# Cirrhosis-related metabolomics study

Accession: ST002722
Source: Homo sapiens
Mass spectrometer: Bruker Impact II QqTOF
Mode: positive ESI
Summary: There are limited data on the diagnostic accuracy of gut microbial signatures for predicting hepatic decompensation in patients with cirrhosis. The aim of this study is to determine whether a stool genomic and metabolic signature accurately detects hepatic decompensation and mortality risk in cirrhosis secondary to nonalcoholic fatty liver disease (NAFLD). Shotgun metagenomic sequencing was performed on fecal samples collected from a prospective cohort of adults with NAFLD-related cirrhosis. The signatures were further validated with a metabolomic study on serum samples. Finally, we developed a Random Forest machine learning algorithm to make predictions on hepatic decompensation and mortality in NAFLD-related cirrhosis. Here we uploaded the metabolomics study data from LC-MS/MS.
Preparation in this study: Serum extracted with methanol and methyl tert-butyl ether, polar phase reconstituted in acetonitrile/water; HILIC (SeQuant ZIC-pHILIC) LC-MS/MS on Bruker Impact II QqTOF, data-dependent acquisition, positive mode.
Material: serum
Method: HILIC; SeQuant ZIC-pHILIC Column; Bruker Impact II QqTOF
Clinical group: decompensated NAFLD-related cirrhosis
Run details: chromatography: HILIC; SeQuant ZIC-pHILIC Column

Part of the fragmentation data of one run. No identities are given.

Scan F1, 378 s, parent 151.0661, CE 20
69.036 92
71.052 60
90.059 38
110.038 35
112.055 36
117.058 100
151.065 58

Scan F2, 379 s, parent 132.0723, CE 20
69.036 82
72.047 39
73.068 53
90.058 45
99.047 18
117.059 100

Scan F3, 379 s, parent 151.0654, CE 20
69.036 77
71.052 47
110.038 27
117.058 100
151.066 65

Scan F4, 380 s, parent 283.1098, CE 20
112.054 21
151.066 100
152.069 9
154.066 27

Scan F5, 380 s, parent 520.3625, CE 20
86.100 4
104.110 86
105.114 4
184.078 100
185.081 4
502.334 4
504.352 5

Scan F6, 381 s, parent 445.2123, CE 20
130.055 7
147.081 19
299.145 100
300.149 21
301.123 10

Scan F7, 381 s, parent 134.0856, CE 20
69.036 93
71.051 18
73.067 29
90.058 21
117.059 100

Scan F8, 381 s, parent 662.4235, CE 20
433.337 100
662.415 88

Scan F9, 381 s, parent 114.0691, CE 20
69.036 100

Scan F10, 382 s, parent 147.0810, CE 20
87.021 100

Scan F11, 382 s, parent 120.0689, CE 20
102.058 11
103.066 30
120.069 100

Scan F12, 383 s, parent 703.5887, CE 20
184.078 100
185.080 9
299.144 4
701.566 14
703.583 42

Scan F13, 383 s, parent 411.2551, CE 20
299.146 100

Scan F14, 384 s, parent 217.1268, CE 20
70.068 87
112.079 100

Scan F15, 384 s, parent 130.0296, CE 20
72.048 83
73.067 100
90.058 77

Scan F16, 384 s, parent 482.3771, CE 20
104.110 100
184.078 35
337.256 23
339.296 8
341.309 8
412.291 97
413.296 31
429.306 19
430.301 48
431.309 13
440.338 8
448.311 25
449.320 12
466.323 69
467.322 23
480.354 41

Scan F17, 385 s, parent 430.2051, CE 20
119.089 9
155.015 12
299.144 100
300.146 12
313.278 49
314.281 9
393.247 31
394.251 8

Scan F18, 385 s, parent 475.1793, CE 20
287.243 28
361.283 21
475.179 100

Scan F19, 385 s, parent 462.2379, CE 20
341.218 100
342.220 28

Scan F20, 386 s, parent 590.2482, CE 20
475.178 100
476.184 31

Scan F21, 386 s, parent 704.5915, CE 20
184.077 100
185.082 6
299.147 5
701.562 5
702.572 7
704.584 21

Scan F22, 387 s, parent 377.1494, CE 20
243.093 47
377.152 100

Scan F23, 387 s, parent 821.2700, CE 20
496.346 22
520.348 100
521.351 27
522.364 93
523.364 28
524.378 89
821.270 85

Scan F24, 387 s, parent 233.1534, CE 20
116.074 100

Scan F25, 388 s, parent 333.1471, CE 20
273.127 92
333.150 100

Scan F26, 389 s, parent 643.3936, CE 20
399.331 8
413.299 7
414.307 100
415.310 32
430.301 7
432.318 64
433.322 28
450.330 22
451.332 7
590.342 10
608.355 15
609.356 7
626.363 37
627.368 11
643.385 33

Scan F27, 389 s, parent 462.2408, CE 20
341.217 100
342.222 19
412.294 7

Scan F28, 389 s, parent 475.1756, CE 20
287.242 29
299.145 31
341.217 20
361.282 20
475.178 100

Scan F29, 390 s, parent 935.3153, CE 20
475.177 100
476.182 25
496.348 13
524.372 6

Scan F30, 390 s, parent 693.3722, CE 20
462.273 37
463.277 15
464.289 100
465.298 29
466.292 9
480.284 24
482.301 73
483.304 16
500.314 9
691.360 8
693.372 40
